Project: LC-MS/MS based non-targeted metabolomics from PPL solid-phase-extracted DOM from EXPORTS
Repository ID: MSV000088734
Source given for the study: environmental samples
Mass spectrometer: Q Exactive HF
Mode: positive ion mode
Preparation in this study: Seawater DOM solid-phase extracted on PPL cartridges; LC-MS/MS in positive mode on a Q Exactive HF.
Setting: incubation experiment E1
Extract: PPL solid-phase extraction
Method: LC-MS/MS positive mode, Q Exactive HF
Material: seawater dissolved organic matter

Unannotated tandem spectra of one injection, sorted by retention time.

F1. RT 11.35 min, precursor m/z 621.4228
m/z|INTENSITY
57.0705|0.031
74.0971|1.000
89.0601|0.035
147.1853|0.107
183.1624|0.635
185.1592|0.132
218.0380|0.082
303.3183|0.026

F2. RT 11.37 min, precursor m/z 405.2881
m/z|INTENSITY
74.0970|1.000
117.0779|0.041
185.1597|0.072
271.9044|0.038
303.3148|0.051

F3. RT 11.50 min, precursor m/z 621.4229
m/z|INTENSITY
74.0971|1.000
147.1853|0.087
152.1265|0.045
183.1621|0.349
185.1607|0.089
225.9227|0.043
250.0492|0.046
303.3235|0.135
394.8862|0.059
501.7996|0.053
621.4212|0.144

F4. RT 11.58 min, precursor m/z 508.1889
m/z|INTENSITY
57.0707|0.055
74.0970|0.589
86.9666|0.056
223.0641|0.070
237.0793|1.000
303.3196|0.125
342.7477|0.063
392.8828|0.056

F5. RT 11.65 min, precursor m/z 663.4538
m/z|INTENSITY
50.9214|0.022
55.0284|0.028
57.0706|0.212
74.0971|0.024
267.9998|0.021
307.1093|0.031
327.0778|0.377
352.8981|0.022
383.1402|0.425
409.8055|0.022
439.2033|0.650
495.1809|0.031
495.2658|1.000
551.3284|0.403
577.6147|0.024
581.3290|0.024
607.3915|0.084
663.4570|0.099

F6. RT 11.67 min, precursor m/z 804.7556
m/z|INTENSITY
74.0969|0.117
77.0503|0.025
109.1014|0.048
118.8569|0.021
136.1119|0.025
137.0964|0.026
154.1227|0.407
186.1490|1.000
216.9164|0.131
216.9421|0.058
303.3261|0.046
357.1467|0.049
418.3656|0.031
450.3931|0.036
457.7751|0.022
663.9398|0.025

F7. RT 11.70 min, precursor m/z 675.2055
m/z|INTENSITY
60.0113|0.026
74.0970|0.020
75.0207|0.038
303.3250|0.031
525.0867|0.034
540.1132|0.802
553.1258|0.030
572.1029|0.124
675.2056|1.000

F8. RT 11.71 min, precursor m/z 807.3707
m/z|INTENSITY
57.0707|0.105
65.9657|0.027
74.0971|1.000
100.1126|0.028
128.0325|0.030
198.9310|0.031
303.3213|0.093
335.1654|0.045
357.1498|0.142

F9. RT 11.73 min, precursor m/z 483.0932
m/z|INTENSITY
71.9418|0.036
80.9485|0.136
90.9773|0.069
160.2097|0.036
222.8360|0.039
236.8701|0.037
303.3203|0.054
357.1476|1.000
398.1727|0.061
442.3020|0.070

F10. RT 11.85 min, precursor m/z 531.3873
m/z|INTENSITY
69.9816|0.041
72.0594|0.050
74.0973|0.059
80.9484|0.153
219.7488|0.086
242.8652|0.061
357.1485|0.427
409.3620|0.043
531.3882|1.000

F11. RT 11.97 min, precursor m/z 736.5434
m/z|INTENSITY
57.0707|0.158
74.0971|1.000
165.8031|0.042
183.2140|0.042
216.8882|0.231
216.9135|0.090
303.3099|0.050
303.3414|0.061
316.9516|0.046
356.0496|0.041
357.1482|0.239
495.2641|0.065
618.7298|0.039

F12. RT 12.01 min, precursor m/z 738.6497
m/z|INTENSITY
74.0969|0.141
79.9854|0.059
80.9477|0.053
114.9493|0.044
268.1356|0.047
457.3774|0.608
585.5767|0.051
717.6775|0.050
738.6478|1.000

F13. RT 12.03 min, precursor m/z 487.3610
m/z|INTENSITY
74.0971|0.101
80.9489|0.038
109.9216|0.033
216.2255|0.031
303.3313|0.054
371.1651|0.045
454.2720|0.032
487.3619|1.000

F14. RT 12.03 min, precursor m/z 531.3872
m/z|INTENSITY
59.0415|0.049
80.9485|0.116
91.0238|0.037
135.0810|0.053
260.0459|0.046
261.0634|0.041
291.1489|0.044
303.3342|0.080
357.1473|0.463
531.3878|1.000

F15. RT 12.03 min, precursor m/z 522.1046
m/z|INTENSITY
59.0320|0.060
74.0968|0.161
77.0183|0.054
80.9482|0.207
96.9082|0.056
123.1150|0.058
129.9876|0.177
245.9184|0.056
357.1470|1.000
398.1709|0.062

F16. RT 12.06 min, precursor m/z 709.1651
m/z|INTENSITY
74.0968|0.105
163.1849|0.055
170.8320|0.056
216.9543|0.050
227.1755|0.056
303.3121|0.106
498.1803|0.056
579.6769|0.052
709.1645|1.000

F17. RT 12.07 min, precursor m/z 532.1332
m/z|INTENSITY
62.9825|0.052
74.0971|0.128
101.0996|0.034
129.9877|0.061
135.0951|0.036
266.2087|0.034
357.1473|1.000
398.1727|0.042
482.8074|0.035

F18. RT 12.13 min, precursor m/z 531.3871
m/z|INTENSITY
74.0974|0.073
80.9487|0.098
148.9676|0.049
164.9025|0.048
273.2907|0.051
357.1473|0.422
531.3867|1.000

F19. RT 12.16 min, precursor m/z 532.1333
m/z|INTENSITY
62.9825|0.068
74.0970|0.174
79.9108|0.036
129.9874|0.059
214.1715|0.036
217.0595|0.190
217.0863|0.111
303.3363|0.089
357.1472|1.000
398.1720|0.053

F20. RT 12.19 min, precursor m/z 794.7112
m/z|INTENSITY
74.0971|0.089
94.0691|0.029
160.0879|0.037
174.1448|0.034
217.9574|0.160
236.8546|0.030
299.0497|0.034
303.3399|0.043
335.1623|0.147
335.3484|0.033
336.1715|0.070
357.1482|0.077
513.4391|0.622
794.7120|1.000

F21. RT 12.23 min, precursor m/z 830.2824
m/z|INTENSITY
74.0972|0.197
195.1989|0.062
293.1225|0.057
303.3447|0.109
393.3376|0.067
583.9131|0.064
627.1390|1.000
639.1260|0.217
708.4940|0.058
830.2851|0.576

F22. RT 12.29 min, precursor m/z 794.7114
m/z|INTENSITY
74.0971|0.113
161.1966|0.032
217.9311|0.072
217.9564|0.144
303.3284|0.064
335.1638|0.079
336.1693|0.065
357.1458|0.098
358.1528|0.036
513.4384|0.542
794.7092|1.000

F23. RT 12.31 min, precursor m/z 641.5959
m/z|INTENSITY
74.0971|0.052
88.9634|0.039
183.9647|0.046
283.2625|0.128
284.2662|0.164
300.2813|0.049
336.7432|0.049
594.8457|0.042
641.5973|1.000

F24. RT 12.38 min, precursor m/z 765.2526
m/z|INTENSITY
68.0528|0.053
70.9347|0.061
74.0973|0.064
77.9780|0.050
113.0583|0.062
330.6891|0.061
357.1481|0.416
358.8809|0.061
416.6532|0.062
425.1349|0.123
511.0737|1.000
526.0953|0.133
558.0858|0.424
629.1490|0.090
630.1604|0.115
690.8923|0.059
707.6479|0.081
765.2580|0.759

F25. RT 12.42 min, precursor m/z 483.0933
m/z|INTENSITY
80.9484|0.187
90.9772|0.038
96.0259|0.029
128.1118|0.028
185.1225|0.027
220.1103|0.030
303.3168|0.034
303.3490|0.032
357.1469|1.000
371.0716|0.034
398.1683|0.036
419.8725|0.036
449.7144|0.029

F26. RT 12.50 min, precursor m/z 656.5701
m/z|INTENSITY
65.0274|0.038
65.0523|0.033
72.9504|0.054
74.0970|0.070
116.9725|0.032
136.8487|0.031
277.8535|0.031
303.3105|0.074
303.3505|0.072
375.2982|0.268
457.3783|0.232
656.5702|1.000

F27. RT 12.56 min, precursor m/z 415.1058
m/z|INTENSITY
73.0291|0.036
80.9484|0.285
82.9456|0.093
90.9769|0.051
303.3376|0.040
311.2087|0.034
357.1470|1.000
398.1732|0.056

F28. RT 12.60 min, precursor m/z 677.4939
m/z|INTENSITY
57.0708|0.062
71.0168|0.050
74.0971|1.000
217.0576|0.369
303.3278|0.122
357.1458|0.074
568.8596|0.066
573.4935|0.053
590.0116|0.055

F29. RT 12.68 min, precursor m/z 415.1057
m/z|INTENSITY
80.9484|0.246
82.9456|0.118
90.9772|0.067
171.8911|0.046
231.8257|0.051
357.1470|1.000
398.1724|0.056

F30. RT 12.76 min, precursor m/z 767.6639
m/z|INTENSITY
148.8072|0.041
303.3439|0.048
347.7467|0.035
486.3942|0.206
767.6641|1.000

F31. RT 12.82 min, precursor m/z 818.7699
m/z|INTENSITY
74.0970|0.147
80.9484|0.141
90.9771|0.096
158.9639|0.079
168.1382|0.521
200.1646|1.000
216.9232|0.171
226.9520|0.092
371.1637|0.132
432.3794|0.063
443.8528|0.044
524.9244|0.057
533.7559|0.049

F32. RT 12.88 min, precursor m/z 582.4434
m/z|INTENSITY
57.0708|0.047
74.0971|1.000
117.8901|0.046
165.8192|0.054
191.1058|0.055
216.9635|0.395
303.3242|0.106
350.8297|0.049
357.1509|0.059
414.8063|0.055

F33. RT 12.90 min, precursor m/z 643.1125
m/z|INTENSITY
74.0971|0.053
79.9920|0.033
80.9484|0.035
90.9770|0.139
196.0714|0.034
266.1663|0.038
371.1631|1.000
439.1479|0.126

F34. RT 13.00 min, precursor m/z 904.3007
m/z|INTENSITY
77.9040|0.049
129.9877|0.050
217.1714|0.124
217.1980|0.234
303.3177|0.084
307.9921|0.049
371.1637|0.091
701.1594|1.000
713.1373|0.164
904.2966|0.680

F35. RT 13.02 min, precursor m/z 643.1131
m/z|INTENSITY
80.9485|0.032
90.9770|0.127
151.8586|0.024
158.9660|0.030
303.3340|0.044
371.1626|1.000
371.2162|0.044
412.1903|0.040
439.1472|0.101
494.4537|0.031

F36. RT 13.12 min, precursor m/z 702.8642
m/z|INTENSITY
74.0970|0.076
80.9484|0.078
82.9452|0.068
90.9772|0.689
129.9881|0.153
158.9642|0.648
226.9515|1.000
262.8192|0.049
293.1288|0.052
371.1635|0.468
372.1664|0.064
373.1614|0.115
431.1228|0.060
439.1591|0.064
495.5227|0.055

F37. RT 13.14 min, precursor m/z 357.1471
m/z|INTENSITY
217.8260|0.081
217.8528|0.116
303.3310|0.058
357.1472|1.000

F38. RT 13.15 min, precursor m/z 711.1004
m/z|INTENSITY
90.9771|0.087
158.9636|0.029
216.9525|0.087
216.9789|0.172
303.3332|0.063
371.1628|1.000
439.1516|0.245
459.1961|0.035
679.9664|0.033

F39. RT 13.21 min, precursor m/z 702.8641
m/z|INTENSITY
66.0513|0.038
68.8833|0.047
74.0970|0.058
80.9487|0.047
87.8802|0.046
90.9773|0.644
114.9301|0.043
126.0636|0.043
129.9878|0.169
158.9643|0.434
173.8750|0.037
226.9518|1.000
265.9637|0.074
303.3276|0.098
371.1624|0.415
373.1637|0.057
426.0273|0.044

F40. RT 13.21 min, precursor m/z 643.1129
m/z|INTENSITY
54.0649|0.025
74.0972|0.024
90.9771|0.110
214.0833|0.024
217.2320|0.101
217.2582|0.070
303.3340|0.041
352.4145|0.026
371.1628|1.000
412.1852|0.037
439.1511|0.065
